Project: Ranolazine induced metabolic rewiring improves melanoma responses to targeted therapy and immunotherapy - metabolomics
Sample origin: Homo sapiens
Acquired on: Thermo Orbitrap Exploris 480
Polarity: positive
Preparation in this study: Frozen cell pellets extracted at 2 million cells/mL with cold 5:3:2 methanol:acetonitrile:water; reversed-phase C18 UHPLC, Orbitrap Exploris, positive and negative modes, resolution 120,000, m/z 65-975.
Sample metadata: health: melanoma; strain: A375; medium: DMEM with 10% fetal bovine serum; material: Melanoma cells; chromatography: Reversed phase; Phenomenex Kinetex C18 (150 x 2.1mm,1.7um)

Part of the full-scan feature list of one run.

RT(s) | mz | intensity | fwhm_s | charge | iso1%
1 | 449.294 | 4.7e5 | 2 | - | -
1 | 282.910 | 2.9e5 | 3 | - | -
1 | 210.468 | 9.5e4 | 2 | - | -
1 | 119.536 | 5.7e4 | 2 | - | -
2 | 139.963 | 9.4e5 | 4 | - | -
2 | 109.522 | 3.0e5 | 3 | - | -
2 | 113.029 | 2.7e5 | 3 | - | -
2 | 157.974 | 2.2e5 | 4 | - | -
2 | 119.029 | 2.1e5 | 3 | - | -
2 | 286.892 | 2.0e5 | 2 | - | -
2 | 160.964 | 1.6e5 | 2 | - | -
2 | 101.020 | 1.4e5 | 5 | - | -
2 | 129.979 | 1.2e5 | 4 | - | -
2 | 252.937 | 9.1e4 | 4 | - | -
2 | 326.920 | 8.0e4 | 2 | - | -
2 | 169.006 | 7.7e4 | 3 | - | -
2 | 219.473 | 7.7e4 | 3 | - | -
2 | 160.970 | 7.6e4 | 5 | - | -
2 | 119.517 | 6.3e4 | 2 | - | -
2 | 359.819 | 5.9e4 | 2 | - | -
2 | 320.884 | 4.1e4 | 3 | - | -
2 | 144.982 | 8.9e5 | 6 | 1 | 7
2 | 328.915 | 5.3e5 | 2 | - | -
2 | 140.962 | 5.1e5 | 3 | - | -
2 | 305.899 | 4.5e5 | 2 | - | -
2 | 285.894 | 3.0e5 | 2 | - | -
2 | 200.996 | 2.6e5 | 5 | - | -
2 | 149.988 | 2.5e5 | 2 | - | -
2 | 107.020 | 2.5e5 | 5 | - | -
2 | 264.873 | 1.7e5 | 2 | - | -
2 | 246.862 | 1.6e5 | 2 | - | -
2 | 77.500 | 1.4e5 | 2 | - | -
2 | 249.593 | 1.4e5 | 2 | - | -
2 | 72.937 | 1.3e5 | 2 | - | -
2 | 158.972 | 1.2e5 | 2 | - | -
2 | 197.001 | 1.2e5 | 3 | - | -
2 | 99.514 | 1.1e5 | 3 | - | -
2 | 125.964 | 9.5e4 | 4 | - | -
2 | 143.963 | 9.3e4 | 4 | - | -
2 | 118.029 | 9.1e4 | 2 | - | -
2 | 300.921 | 7.7e4 | 3 | - | -
2 | 122.964 | 7.5e4 | 4 | - | -
2 | 138.995 | 7.0e4 | 4 | - | -
2 | 457.171 | 6.3e4 | 2 | - | -
2 | 303.884 | 6.1e4 | 3 | - | -
2 | 112.967 | 3.0e5 | 4 | - | -
2 | 78.500 | 1.0e5 | 3 | - | -
2 | 109.524 | 9.1e4 | 2 | - | -
2 | 86.506 | 8.4e4 | 4 | - | -
2 | 224.465 | 8.1e4 | 4 | - | -
2 | 87.505 | 8.0e4 | 2 | - | -
2 | 106.022 | 6.2e4 | 2 | - | -
2 | 150.996 | 5.5e4 | 3 | - | -
2 | 104.522 | 5.1e4 | 2 | - | -
2 | 98.014 | 9.8e5 | 3 | - | -
2 | 90.007 | 8.6e5 | 5 | - | -
2 | 138.480 | 4.9e5 | 4 | - | -
2 | 167.999 | 4.3e5 | 6 | - | -
2 | 165.983 | 1.7e5 | 28 | - | -
2 | 86.006 | 1.0e5 | 3 | - | -
2 | 67.996 | 1.0e5 | 4 | - | -
2 | 177.980 | 9.5e4 | 4 | - | -
2 | 112.021 | 7.1e4 | 3 | - | -
2 | 117.055 | 6.0e4 | 35 | - | -
3 | 126.972 | 6.6e5 | 7 | - | -
3 | 195.993 | 4.1e5 | 8 | - | -
3 | 149.988 | 3.1e5 | 5 | - | -
3 | 170.488 | 9.8e4 | 6 | - | -
3 | 112.029 | 8.1e4 | 4 | - | -
3 | 125.530 | 6.8e4 | 2 | - | -
3 | 166.107 | 5.4e4 | 2 | - | -
3 | 125.060 | 5.0e4 | 2 | - | -
3 | 85.076 | 4.4e4 | 2 | - | -
3 | 223.988 | 5.3e5 | 13 | - | -
3 | 156.991 | 3.1e5 | 4 | - | -
3 | 181.996 | 6.1e4 | 2 | - | -
3 | 84.960 | 5.7e4 | 11 | - | -
3 | 196.994 | 5.4e4 | 6 | - | -
3 | 94.012 | 5.2e4 | 2 | - | -
3 | 197.154 | 5.0e4 | 5 | - | -
3 | 149.045 | 4.9e4 | 2 | - | -
3 | 251.201 | 4.8e4 | 4 | - | -
3 | 96.011 | 1.1e5 | 4 | - | -
3 | 193.989 | 8.2e4 | 5 | - | -
3 | 69.495 | 7.4e4 | 2 | - | -
3 | 221.154 | 6.5e4 | 33 | - | -
3 | 154.967 | 3.7e5 | 7 | - | -
3 | 140.951 | 8.6e4 | 5 | - | -
3 | 201.973 | 5.8e4 | 4 | - | -
3 | 204.087 | 5.5e4 | 34 | - | -
3 | 126.055 | 5.1e4 | 33 | - | -
3 | 92.006 | 5.1e4 | 2 | - | -
4 | 184.986 | 8.9e5 | 5 | - | -
4 | 89.011 | 1.5e5 | 3 | - | -
4 | 119.029 | 1.4e5 | 5 | - | -
4 | 277.860 | 8.6e4 | 5 | - | -
4 | 187.152 | 4.5e4 | 5 | - | -
4 | 172.956 | 6.1e5 | 10 | - | -
4 | 182.991 | 7.0e4 | 4 | - | -
4 | 403.249 | 6.3e4 | 3 | - | -
4 | 224.989 | 6.3e4 | 8 | - | -
4 | 91.054 | 5.5e4 | 15 | - | -
4 | 178.086 | 5.3e4 | 2 | - | -
4 | 173.978 | 4.3e4 | 3 | - | -
4 | 200.972 | 3.3e5 | 14 | - | -
4 | 113.029 | 2.2e5 | 1 | - | -
4 | 92.522 | 7.6e4 | 3 | - | -
4 | 100.513 | 6.5e4 | 4 | - | -
4 | 170.961 | 6.1e4 | 6 | - | -
4 | 114.022 | 5.9e4 | 2 | - | -
4 | 89.002 | 4.6e4 | 3 | - | -
4 | 137.964 | 4.6e4 | 2 | - | -
4 | 86.060 | 6.7e4 | 28 | - | -
4 | 111.081 | 4.8e4 | 2 | - | -
4 | 243.159 | 4.4e4 | 33 | - | -
4 | 111.044 | 4.1e4 | 3 | - | -
5 | 98.016 | 8.0e4 | 4 | - | -
5 | 298.086 | 6.5e4 | 12 | - | -
5 | 165.091 | 4.0e4 | 6 | - | -
5 | 88.023 | 5.7e4 | 7 | - | -
5 | 158.081 | 5.2e4 | 2 | - | -
5 | 151.096 | 5.0e4 | 33 | - | -
5 | 119.536 | 4.7e4 | 2 | - | -
5 | 270.243 | 4.7e4 | 6 | - | -
5 | 295.227 | 4.4e4 | 2 | - | -
6 | 121.065 | 6.9e5 | 35 | - | -
6 | 219.174 | 4.5e4 | 5 | - | -
6 | 169.977 | 4.4e4 | 3 | - | -
6 | 149.940 | 7.1e4 | 8 | - | -
6 | 213.185 | 6.0e4 | 34 | - | -
6 | 457.171 | 5.0e4 | 2 | - | -
6 | 227.410 | 1.5e5 | 4 | - | -
6 | 112.520 | 7.0e4 | 3 | - | -
6 | 171.102 | 6.6e4 | 4 | - | -
6 | 211.169 | 5.5e4 | 31 | - | -
6 | 194.118 | 4.5e4 | 1 | - | -
6 | 111.039 | 4.5e4 | 1 | - | -
6 | 406.241 | 4.3e4 | 32 | - | -
6 | 101.012 | 6.9e4 | 8 | - | -
6 | 250.612 | 5.9e4 | 29 | - | -
6 | 173.079 | 4.5e4 | 4 | - | -
6 | 129.018 | 4.2e4 | 31 | - | -
7 | 359.149 | 4.8e4 | 32 | - | -
7 | 403.250 | 5.9e4 | 2 | - | -
7 | 269.284 | 5.0e4 | 30 | - | -
7 | 78.500 | 4.1e4 | 3 | - | -
8 | 159.121 | 6.6e4 | 34 | - | -
8 | 70.514 | 4.5e4 | 5 | - | -
8 | 186.112 | 5.9e4 | 32 | - | -
8 | 137.096 | 4.7e4 | 33 | - | -
8 | 242.212 | 4.2e4 | 27 | - | -
9 | 119.086 | 8.0e5 | 34 | - | -
9 | 185.154 | 6.3e4 | 33 | - | -
9 | 88.023 | 6.0e4 | 1 | - | -
9 | 85.065 | 4.9e4 | 34 | - | -
10 | 99.034 | 5.2e4 | 4 | - | -
10 | 270.243 | 5.0e4 | 27 | - | -
10 | 185.117 | 4.9e4 | 14 | - | -
10 | 159.102 | 4.5e4 | 18 | - | -
11 | 102.536 | 5.5e4 | 25 | - | -
11 | 271.283 | 4.4e4 | 29 | - | -
11 | 111.044 | 4.2e4 | 7 | - | -
12 | 88.023 | 4.8e4 | 1 | - | -
12 | 227.411 | 8.0e4 | 1 | - | -
12 | 158.081 | 5.6e4 | 29 | - | -
12 | 171.102 | 5.6e4 | 6 | - | -
12 | 165.091 | 4.3e4 | 26 | - | -
12 | 98.984 | 7.1e4 | 31 | - | -
13 | 403.250 | 6.2e4 | 26 | - | -
13 | 88.023 | 5.7e4 | 5 | - | -
13 | 129.091 | 5.3e4 | 34 | - | -
13 | 360.319 | 4.7e4 | 32 | - | -
14 | 194.116 | 2.6e5 | 1 | - | -
14 | 149.023 | 4.5e4 | 29 | - | -
14 | 186.076 | 4.3e4 | 32 | - | -
14 | 149.956 | 7.7e4 | 15 | - | -
14 | 194.115 | 3.2e5 | 7 | - | -
14 | 101.012 | 4.4e4 | 4 | - | -
15 | 310.113 | 4.7e4 | 27 | - | -
15 | 146.081 | 5.7e4 | 29 | - | -
15 | 171.101 | 5.3e4 | 5 | - | -
15 | 84.028 | 5.2e4 | 22 | - | -
15 | 187.133 | 6.1e4 | 34 | - | -
15 | 270.142 | 4.3e4 | 22 | - | -
16 | 209.154 | 4.2e4 | 28 | - | -
16 | 110.522 | 1.8e5 | 2 | - | -
17 | 131.118 | 1.1e6 | 32 | - | -
17 | 275.889 | 4.1e4 | 7 | - | -
17 | 295.227 | 4.5e4 | 23 | - | -
17 | 112.520 | 4.1e4 | 10 | - | -
17 | 88.023 | 5.3e4 | 1 | - | -
17 | 113.030 | 4.3e4 | 14 | - | -
17 | 179.064 | 4.2e4 | 28 | - | -
18 | 181.122 | 4.8e4 | 32 | - | -
18 | 187.096 | 5.1e4 | 30 | - | -
18 | 241.607 | 4.3e4 | 4 | - | -
19 | 132.121 | 5.9e4 | 35 | - | -
19 | 239.149 | 5.8e4 | 33 | - | -
19 | 169.134 | 5.6e4 | 34 | - | -
20 | 69.070 | 7.3e4 | 35 | - | -
